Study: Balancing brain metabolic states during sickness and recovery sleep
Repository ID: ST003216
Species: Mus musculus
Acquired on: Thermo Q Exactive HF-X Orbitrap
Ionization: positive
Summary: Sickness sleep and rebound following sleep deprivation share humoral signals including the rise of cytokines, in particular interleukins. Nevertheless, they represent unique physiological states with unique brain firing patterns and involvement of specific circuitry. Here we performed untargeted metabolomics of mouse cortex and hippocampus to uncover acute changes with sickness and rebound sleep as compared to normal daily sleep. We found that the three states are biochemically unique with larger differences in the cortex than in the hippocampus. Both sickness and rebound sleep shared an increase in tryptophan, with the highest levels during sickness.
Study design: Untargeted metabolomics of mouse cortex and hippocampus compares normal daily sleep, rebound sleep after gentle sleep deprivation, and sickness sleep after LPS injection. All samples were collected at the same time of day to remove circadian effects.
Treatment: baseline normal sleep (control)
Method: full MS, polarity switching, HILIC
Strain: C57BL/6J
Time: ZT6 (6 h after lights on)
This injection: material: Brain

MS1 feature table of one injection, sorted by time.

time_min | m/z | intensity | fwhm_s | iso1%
8.64 | 469.9372 | 2.0e5 | 14 | -
8.64 | 354.9073 | 1.6e5 | 14 | -
8.68 | 132.1019 | 2.0e6 | 7 | -
8.68 | 308.0906 | 1.5e6 | 50 | -
8.68 | 136.0215 | 1.4e6 | 157 | -
8.70 | 135.1015 | 2.8e6 | 19 | -
8.70 | 125.0710 | 2.4e6 | 19 | -
8.70 | 144.9821 | 1.3e6 | 521 | -
8.70 | 102.1277 | 1.1e6 | 86 | -
8.70 | 212.1199 | 6.2e5 | 22 | -
8.70 | 212.0714 | 5.2e5 | 12 | -
8.71 | 94.0598 | 1.2e5 | 7 | -
8.71 | 172.0393 | 1.2e5 | 8 | -
8.73 | 93.0587 | 4.5e5 | 9 | -
8.73 | 270.0256 | 3.0e5 | 8 | -
8.73 | 332.1932 | 2.6e5 | 10 | -
8.75 | 212.0695 | 6.8e5 | 5 | -
8.75 | 90.0549 | 3.3e5 | 16 | -
8.75 | 436.1778 | 1.8e5 | 9 | -
8.75 | 133.0737 | 1.3e5 | 9 | -
8.77 | 201.1960 | 5.4e5 | 20 | -
8.77 | 348.0698 | 2.7e5 | 10 | -
8.79 | 124.0869 | 3.3e6 | 10 | 8
8.79 | 135.1015 | 2.8e6 | 13 | -
8.79 | 132.1018 | 1.9e6 | 10 | -
8.81 | 88.1120 | 6.5e5 | 27 | -
8.81 | 129.0658 | 1.5e5 | 17 | -
8.81 | 346.0089 | 1.4e5 | 9 | -
8.83 | 318.9383 | 2.7e5 | 24 | -
8.85 | 396.9154 | 2.8e5 | 40 | -
8.85 | 85.0284 | 1.2e5 | 38 | -
8.85 | 381.0788 | 1.2e5 | 16 | -
8.87 | 152.1281 | 1.5e6 | 18 | -
8.87 | 212.0979 | 1.4e6 | 5 | -
8.87 | 365.1049 | 8.5e5 | 14 | 16
8.87 | 165.0899 | 6.2e5 | 5 | -
8.90 | 312.9865 | 1.6e5 | 39 | -
8.90 | 392.9596 | 1.4e5 | 23 | -
8.90 | 314.9825 | 1.2e5 | 34 | -
8.92 | 154.0741 | 1.3e6 | 3 | -
8.92 | 165.1054 | 4.1e5 | 16 | -
8.92 | 165.0837 | 3.2e5 | 10 | -
8.92 | 295.9724 | 1.3e5 | 19 | -
8.94 | 124.0869 | 3.4e6 | 5 | -
8.94 | 147.0764 | 2.5e6 | 5 | -
8.94 | 132.1019 | 1.9e6 | 11 | -
8.94 | 117.0757 | 2.7e5 | 17 | -
8.96 | 165.1042 | 3.5e5 | 11 | -
8.96 | 238.9436 | 1.6e5 | 15 | -
8.98 | 193.9977 | 1.4e6 | 94 | -
8.98 | 313.9827 | 6.2e5 | 41 | -
8.98 | 165.0705 | 4.2e5 | 15 | -
8.98 | 309.0940 | 2.1e5 | 28 | -
8.98 | 217.1796 | 2.0e5 | 211 | -
8.98 | 117.0820 | 1.3e5 | 18 | -
8.98 | 217.0817 | 1.2e5 | 63 | -
8.98 | 143.0702 | 1.2e5 | 142 | -
9.00 | 130.0499 | 2.0e6 | 11 | -
9.00 | 219.9939 | 1.7e5 | 23 | -
9.00 | 357.9726 | 1.4e5 | 32 | -
9.02 | 124.0869 | 3.2e6 | 7 | -
9.02 | 148.0798 | 1.8e5 | 9 | -
9.04 | 135.1015 | 2.9e6 | 8 | -
9.04 | 164.0847 | 2.3e6 | 22 | -
9.04 | 164.0909 | 9.5e5 | 19 | -
9.04 | 84.0444 | 5.5e5 | 11 | -
9.04 | 154.0888 | 4.3e5 | 11 | -
9.04 | 116.1433 | 3.3e5 | 116 | -
9.04 | 113.0596 | 2.6e5 | 140 | -
9.06 | 124.0968 | 2.4e6 | 263 | -
9.06 | 265.0233 | 7.0e5 | 10 | -
9.06 | 154.0771 | 6.3e5 | 9 | -
9.06 | 176.0560 | 5.0e5 | 8 | -
9.06 | 154.0698 | 4.5e5 | 9 | -
9.06 | 89.0678 | 3.4e5 | 19 | -
9.06 | 185.1536 | 2.9e5 | 364 | -
9.06 | 154.0686 | 2.5e5 | 8 | -
9.06 | 102.0712 | 2.1e5 | 18 | -
9.06 | 232.0514 | 1.9e5 | 9 | -
9.06 | 287.0052 | 1.4e5 | 7 | -
9.06 | 157.0859 | 1.4e5 | 199 | -
9.07 | 135.0602 | 3.8e5 | 9 | -
9.07 | 365.1615 | 1.9e5 | 9 | -
9.09 | 107.0653 | 3.4e6 | 9 | -
9.09 | 132.1019 | 2.3e6 | 32 | -
9.09 | 148.0604 | 2.2e6 | 10 | 5
9.09 | 152.1281 | 1.8e6 | 29 | -
9.09 | 102.1277 | 1.4e6 | 58 | 8
9.09 | 165.0847 | 4.3e5 | 12 | -
9.09 | 88.0515 | 2.5e5 | 10 | -
9.09 | 136.0507 | 2.2e5 | 11 | -
9.11 | 100.0555 | 2.2e5 | 19 | -
9.11 | 364.8991 | 1.8e5 | 5 | -
9.11 | 155.0782 | 1.5e5 | 6 | -
9.11 | 344.9159 | 1.3e5 | 17 | -
9.13 | 135.1015 | 2.9e6 | 6 | -
9.13 | 154.0779 | 6.9e5 | 10 | 17
9.13 | 498.1378 | 3.7e5 | 8 | -
9.13 | 177.0903 | 3.1e5 | 12 | -
9.13 | 342.9170 | 2.9e5 | 8 | -
9.13 | 359.9437 | 1.4e5 | 5 | -
9.13 | 496.1899 | 1.4e5 | 7 | -
9.13 | 226.1800 | 1.3e5 | 18 | -
9.13 | 154.0815 | 1.2e5 | 8 | -
9.15 | 160.9665 | 2.3e6 | 5 | -
9.15 | 264.9399 | 3.1e5 | 9 | -
9.15 | 126.9531 | 2.1e5 | 33 | -
9.15 | 212.0814 | 1.3e5 | 18 | -
9.17 | 156.1382 | 1.7e5 | 23 | -
9.19 | 328.9111 | 3.2e5 | 15 | -
9.19 | 328.0447 | 2.4e5 | 11 | -
9.19 | 87.0441 | 2.1e5 | 11 | -
9.19 | 290.0719 | 1.3e5 | 10 | -
9.21 | 158.1491 | 3.7e5 | 6 | -
9.21 | 158.1372 | 3.5e5 | 19 | -
9.21 | 362.0977 | 2.4e5 | 14 | -
9.21 | 414.8643 | 1.5e5 | 11 | -
9.21 | 97.0284 | 1.5e5 | 92 | -
9.21 | 448.1346 | 1.4e5 | 11 | -
9.21 | 146.0811 | 1.2e5 | 87 | -
9.22 | 456.8537 | 6.7e5 | 10 | -
9.22 | 220.9331 | 4.7e5 | 10 | -
9.22 | 158.1569 | 3.5e5 | 17 | -
9.22 | 317.9355 | 3.4e5 | 10 | -
9.22 | 516.8206 | 2.7e5 | 9 | -
9.22 | 301.9310 | 2.4e5 | 9 | -
9.22 | 161.9661 | 2.2e5 | 11 | -
9.22 | 305.9355 | 1.8e5 | 7 | -
9.22 | 160.1591 | 1.7e5 | 14 | -
9.22 | 310.9007 | 1.5e5 | 10 | -
9.22 | 162.9634 | 1.4e5 | 9 | -
9.22 | 140.1433 | 1.4e5 | 19 | -
9.22 | 362.8816 | 1.3e5 | 10 | -
9.22 | 178.0579 | 1.3e5 | 131 | -
9.24 | 224.9378 | 3.2e6 | 8 | -
9.24 | 345.0712 | 1.9e6 | 10 | 16
9.24 | 110.0569 | 1.5e6 | 3 | -
9.24 | 284.9043 | 1.3e6 | 10 | -
9.24 | 177.9930 | 9.4e5 | 10 | -
9.24 | 288.9090 | 6.5e5 | 7 | -
9.24 | 206.9274 | 6.0e5 | 8 | -
9.24 | 348.8756 | 5.8e5 | 7 | -
9.24 | 212.1211 | 5.8e5 | 26 | -
9.24 | 241.9642 | 4.1e5 | 8 | -
9.24 | 396.8871 | 3.9e5 | 8 | -
9.24 | 250.9340 | 3.5e5 | 9 | -
9.24 | 392.8825 | 3.4e5 | 10 | -
9.24 | 158.1708 | 3.3e5 | 20 | -
9.24 | 186.9629 | 3.0e5 | 15 | -
9.24 | 311.0181 | 2.4e5 | 15 | -
9.24 | 455.8575 | 2.2e5 | 8 | -
9.24 | 520.8254 | 2.2e5 | 7 | -
9.24 | 426.8530 | 1.9e5 | 8 | -
9.24 | 365.9022 | 1.9e5 | 7 | -
9.24 | 452.8491 | 1.8e5 | 9 | -
9.24 | 82.9892 | 1.7e5 | 9 | -
9.24 | 127.0389 | 1.6e5 | 23 | -
9.24 | 327.0606 | 1.3e5 | 10 | -
9.24 | 225.9374 | 1.3e5 | 6 | -
9.24 | 141.1273 | 1.3e5 | 113 | -
9.24 | 179.1066 | 1.2e5 | 18 | -
9.26 | 246.9197 | 9.6e5 | 11 | -
9.26 | 360.1494 | 7.1e5 | 19 | -
9.26 | 212.0706 | 6.8e5 | 7 | -
9.26 | 184.0732 | 4.8e5 | 11 | -
9.26 | 300.9090 | 3.8e5 | 11 | -
9.26 | 310.8909 | 2.6e5 | 9 | -
9.26 | 314.9052 | 2.0e5 | 7 | -
9.26 | 85.0647 | 2.0e5 | 27 | -
9.26 | 147.1127 | 1.9e5 | 96 | -
9.26 | 201.9931 | 1.8e5 | 10 | -
9.26 | 388.8681 | 1.8e5 | 9 | -
9.26 | 408.8423 | 1.7e5 | 7 | -
9.26 | 310.0341 | 1.5e5 | 10 | -
9.26 | 344.8711 | 1.5e5 | 9 | -
9.26 | 336.8872 | 1.4e5 | 8 | -
9.28 | 212.0899 | 7.5e5 | 21 | -
9.28 | 212.1027 | 3.3e5 | 19 | -
9.28 | 180.0632 | 2.9e5 | 3 | -
9.28 | 370.8573 | 2.3e5 | 9 | -
9.28 | 388.8776 | 2.2e5 | 14 | -
9.28 | 408.8872 | 2.0e5 | 11 | -
9.28 | 324.8969 | 1.7e5 | 14 | -
9.28 | 159.1509 | 1.5e5 | 20 | -
9.28 | 332.8728 | 1.5e5 | 12 | -
9.28 | 293.0975 | 1.3e5 | 12 | -
9.30 | 123.1168 | 6.1e5 | 25 | -
9.30 | 212.0853 | 2.9e5 | 9 | -
9.30 | 161.0547 | 2.8e5 | 9 | -
9.30 | 105.0698 | 1.2e5 | 92 | -
9.32 | 91.0493 | 2.5e6 | 9 | -
9.32 | 179.0654 | 1.6e6 | 8 | -
9.32 | 176.0553 | 8.2e5 | 9 | -
9.32 | 120.0476 | 5.4e5 | 9 | -
9.32 | 133.0598 | 4.6e5 | 8 | -
9.32 | 134.0447 | 4.3e5 | 23 | -
9.32 | 158.1695 | 3.7e5 | 16 | -
9.32 | 137.0549 | 3.7e5 | 9 | -
9.32 | 76.0303 | 3.3e5 | 8 | -
9.32 | 181.0657 | 2.5e5 | 9 | -
